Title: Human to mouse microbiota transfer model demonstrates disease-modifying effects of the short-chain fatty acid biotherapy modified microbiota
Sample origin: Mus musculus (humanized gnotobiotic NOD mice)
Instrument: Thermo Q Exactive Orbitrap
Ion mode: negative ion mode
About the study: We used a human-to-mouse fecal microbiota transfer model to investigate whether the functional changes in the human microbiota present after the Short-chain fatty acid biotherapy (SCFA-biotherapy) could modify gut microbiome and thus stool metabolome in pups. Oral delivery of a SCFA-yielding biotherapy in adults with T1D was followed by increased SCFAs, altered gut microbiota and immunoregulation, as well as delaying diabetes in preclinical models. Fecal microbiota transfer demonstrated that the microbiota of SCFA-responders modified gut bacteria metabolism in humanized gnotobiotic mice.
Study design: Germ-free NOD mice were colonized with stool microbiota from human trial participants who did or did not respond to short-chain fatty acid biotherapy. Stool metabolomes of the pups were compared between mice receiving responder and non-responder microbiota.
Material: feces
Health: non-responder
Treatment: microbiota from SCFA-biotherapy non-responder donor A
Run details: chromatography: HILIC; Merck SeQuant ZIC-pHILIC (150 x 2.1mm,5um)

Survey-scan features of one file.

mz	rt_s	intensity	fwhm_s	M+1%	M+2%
490.2195	300	1.3e6	10	-	-
157.0870	300	1.3e6	10	-	-
284.1269	300	1.2e6	5	-	-
422.1933	300	1.2e6	11	-	-
271.1295	300	1.2e6	9	-	-
174.0973	300	1.1e6	8	-	-
208.5917	300	1.1e6	5	-	-
410.2890	300	1.1e6	14	-	-
429.2488	300	1.1e6	7	-	-
241.1448	300	1.1e6	8	-	-
199.0977	300	1.1e6	5	-	-
273.1186	300	9.9e5	5	-	-
271.6263	300	9.2e5	8	-	-
303.1815	300	8.9e5	12	-	-
269.1394	300	8.5e5	21	-	-
114.0559	300	8.4e5	10	-	-
154.0624	300	8.3e5	8	-	-
386.2255	300	8.3e5	5	-	-
275.1872	300	8.0e5	6	-	-
320.1139	300	7.7e5	31	-	-
213.1135	300	7.3e5	12	-	-
371.1828	300	6.7e5	6	-	-
257.1145	300	6.3e5	21	-	-
351.1084	300	5.5e5	44	-	-
401.2178	301	2.5e6	10	37	-
289.1115	301	2.3e6	34	-	-
319.0744	301	2.3e6	7	-	-
260.6154	301	2.2e6	8	-	-
315.1446	301	2.2e6	9	-	-
185.1059	301	2.0e6	8	-	-
317.1969	301	1.9e6	9	-	-
315.1810	301	1.9e6	8	-	-
298.1421	301	1.9e6	10	-	-
381.2279	301	1.8e6	15	-	-
227.0835	301	1.7e6	8	-	-
237.1133	301	1.6e6	11	-	-
381.1923	301	1.5e6	7	-	-
284.1130	301	1.5e6	21	-	-
299.1493	301	1.5e6	25	-	-
405.1600	301	1.4e6	7	-	-
261.1345	301	1.4e6	8	-	-
450.2239	301	1.3e6	6	-	-
356.1823	301	1.3e6	10	-	-
477.1975	301	1.3e6	5	-	-
358.1966	301	1.3e6	8	-	-
263.1409	301	1.3e6	6	-	-
441.2127	301	1.2e6	8	-	-
247.5987	301	1.2e6	5	-	-
364.1879	301	1.2e6	9	-	-
397.1856	301	1.1e6	11	-	-
348.1575	301	1.1e6	13	-	-
357.2131	301	1.1e6	8	-	-
375.2017	301	1.1e6	5	-	-
363.1799	301	9.6e5	14	-	-
209.0820	301	9.5e5	66	-	-
446.1913	301	9.4e5	6	-	-
316.1872	301	9.2e5	18	-	-
127.0763	301	8.1e5	12	-	-
175.0976	301	7.4e5	22	-	-
335.1262	301	6.7e5	15	-	-
216.0879	301	6.3e5	23	-	-
379.2489	302	2.2e6	22	36	-
353.1724	302	2.0e6	17	-	-
503.2501	302	1.9e6	8	-	-
272.0931	302	1.9e6	21	-	-
423.1745	302	1.5e6	14	-	-
369.1918	302	1.5e6	14	-	-
279.0872	302	1.2e6	26	-	-
373.1870	302	1.2e6	9	-	-
361.1406	302	1.2e6	9	-	-
301.1652	302	1.1e6	11	-	-
297.1465	302	9.7e5	35	-	-
211.0813	302	9.6e5	9	-	-
281.1149	302	9.0e5	33	-	-
639.1558	302	8.9e5	6	-	-
253.1197	302	7.6e5	7	-	-
349.1640	302	6.2e5	5	-	-
371.2192	303	2.1e6	7	-	-
393.1670	303	1.9e6	10	-	-
421.1599	303	1.2e6	10	-	-
465.3015	304	5.4e5	9	-	-
352.1040	304	5.0e5	16	-	-
235.0434	305	1.0e6	32	-	-
227.0927	305	9.4e5	23	-	-
265.0719	305	6.9e5	45	-	-
352.1772	305	5.9e5	18	-	-
184.0979	305	5.5e5	35	-	-
321.1463	305	5.4e5	29	-	-
305.0674	305	4.6e5	35	-	-
372.2151	305	4.5e5	24	-	-
309.2227	305	4.5e5	5	-	-
515.2897	306	7.9e5	7	-	-
234.0770	306	6.7e5	36	-	-
433.3321	306	5.8e5	16	-	-
338.1241	306	4.7e5	26	-	-
319.0463	306	3.7e5	6	-	-
325.0931	307	1.5e6	63	-	-
304.1340	307	1.1e6	18	-	-
268.0825	307	8.2e5	74	-	-
339.1080	307	7.0e5	30	-	-
